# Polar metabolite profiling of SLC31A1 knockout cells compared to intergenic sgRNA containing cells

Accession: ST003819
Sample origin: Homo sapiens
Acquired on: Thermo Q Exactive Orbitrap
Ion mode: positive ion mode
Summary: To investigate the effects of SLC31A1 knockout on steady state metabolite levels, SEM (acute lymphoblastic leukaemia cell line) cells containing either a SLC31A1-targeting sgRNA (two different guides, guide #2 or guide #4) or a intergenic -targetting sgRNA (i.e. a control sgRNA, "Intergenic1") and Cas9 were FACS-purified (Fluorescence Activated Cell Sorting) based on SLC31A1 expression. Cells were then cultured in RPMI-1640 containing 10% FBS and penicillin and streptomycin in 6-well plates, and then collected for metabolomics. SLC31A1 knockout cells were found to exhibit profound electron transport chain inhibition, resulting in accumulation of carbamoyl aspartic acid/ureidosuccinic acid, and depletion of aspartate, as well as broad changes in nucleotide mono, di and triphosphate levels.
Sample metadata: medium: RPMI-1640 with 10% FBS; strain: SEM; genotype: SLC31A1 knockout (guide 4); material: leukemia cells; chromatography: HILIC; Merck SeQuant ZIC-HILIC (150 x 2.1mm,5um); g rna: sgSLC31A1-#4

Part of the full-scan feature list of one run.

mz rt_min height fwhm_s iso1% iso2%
284.221 1.77 1.6e6 24 - -
279.159 1.77 1.3e6 25 - -
329.005 1.77 1.0e6 13 - -
327.008 1.77 9.8e5 22 - -
572.334 1.77 8.8e5 18 - -
378.968 1.77 7.9e5 9 - -
502.040 1.77 7.4e5 15 - -
449.148 1.77 5.6e5 11 - -
524.335 1.77 5.5e5 10 - -
171.138 1.77 5.2e5 15 - -
689.557 1.77 5.2e5 19 - -
551.354 1.77 4.9e5 18 - -
359.148 1.77 4.9e5 21 - -
456.982 1.77 4.6e5 6 - -
870.993 1.77 4.6e5 9 - -
721.555 1.77 4.2e5 24 - -
189.164 1.77 4.0e5 11 - -
331.002 1.77 3.6e5 7 - -
365.135 1.77 3.1e5 16 - -
421.317 1.77 2.9e5 8 - -
427.007 1.77 2.8e5 11 - -
524.371 1.79 2.1e6 23 30 -
281.174 1.79 1.1e6 18 - -
446.992 1.79 8.3e5 9 - -
554.287 1.79 8.3e5 17 36 -
306.125 1.79 7.0e5 9 - -
780.586 1.79 6.9e5 20 - -
842.658 1.79 4.9e5 25 72 -
297.242 1.79 4.9e5 10 - -
776.607 1.79 4.7e5 25 - -
782.601 1.79 4.6e5 9 - -
98.984 1.79 4.6e5 8 - -
398.341 1.79 4.4e5 17 - -
758.599 1.79 4.2e5 16 - -
209.117 1.79 4.2e5 18 - -
523.358 1.79 4.0e5 16 - -
277.200 1.79 3.7e5 15 - -
181.086 1.79 3.3e5 23 - -
218.138 1.81 1.4e6 13 - -
303.231 1.81 1.3e6 17 - -
